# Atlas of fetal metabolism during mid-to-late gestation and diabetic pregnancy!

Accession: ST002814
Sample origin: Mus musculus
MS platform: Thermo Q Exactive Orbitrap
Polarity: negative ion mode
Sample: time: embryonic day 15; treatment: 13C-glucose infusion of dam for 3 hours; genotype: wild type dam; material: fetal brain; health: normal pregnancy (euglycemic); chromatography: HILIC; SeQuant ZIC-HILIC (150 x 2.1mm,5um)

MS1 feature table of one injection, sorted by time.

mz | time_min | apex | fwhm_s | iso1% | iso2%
182.9473 | 4.02 | 2.1e4 | 111 | - | -
165.9872 | 4.02 | 1.9e4 | 25 | - | -
166.0039 | 4.02 | 1.8e4 | 19 | - | -
178.0167 | 4.07 | 2.0e5 | 38 | 9 | -
92.0415 | 4.07 | 1.9e5 | 13 | - | -
433.0723 | 4.07 | 1.9e5 | 35 | - | -
338.0360 | 4.07 | 1.3e5 | 31 | - | -
105.0453 | 4.07 | 8.7e4 | 34 | - | -
115.0022 | 4.07 | 8.6e4 | 76 | - | -
166.0401 | 4.07 | 7.6e4 | 37 | - | -
351.1315 | 4.07 | 7.3e4 | 19 | - | -
437.1504 | 4.07 | 6.6e4 | 25 | - | -
440.0966 | 4.07 | 6.2e4 | 25 | - | -
183.0307 | 4.07 | 5.6e4 | 31 | - | -
150.0217 | 4.07 | 5.5e4 | 41 | - | -
165.0677 | 4.07 | 4.2e4 | 22 | - | -
392.1373 | 4.07 | 3.9e4 | 28 | - | -
353.1143 | 4.07 | 3.5e4 | 16 | - | -
316.1200 | 4.07 | 2.9e4 | 22 | - | -
181.0754 | 4.07 | 2.6e4 | 28 | - | -
288.0459 | 4.07 | 2.5e4 | 13 | - | -
180.9845 | 4.07 | 2.4e4 | 19 | - | -
353.0777 | 4.07 | 2.3e4 | 16 | - | -
434.1404 | 4.12 | 1.9e5 | 25 | 28 | -
147.0437 | 4.12 | 1.8e5 | 22 | - | -
265.0435 | 4.12 | 1.3e5 | 25 | - | -
164.0470 | 4.12 | 1.2e5 | 22 | - | -
350.1083 | 4.12 | 9.5e4 | 38 | - | -
454.1488 | 4.12 | 8.5e4 | 25 | - | -
135.0436 | 4.12 | 8.2e4 | 38 | - | -
327.0227 | 4.12 | 7.8e4 | 25 | - | -
164.0647 | 4.12 | 7.7e4 | 16 | - | -
163.0388 | 4.12 | 5.8e4 | 35 | - | -
180.0325 | 4.12 | 5.1e4 | 63 | - | -
248.0533 | 4.12 | 3.8e4 | 28 | - | -
137.0261 | 4.12 | 3.1e4 | 66 | - | -
327.0840 | 4.12 | 3.0e4 | 37 | - | -
405.1334 | 4.12 | 2.9e4 | 22 | - | -
305.0357 | 4.12 | 2.2e4 | 16 | - | -
411.1080 | 4.18 | 1.5e5 | 44 | - | -
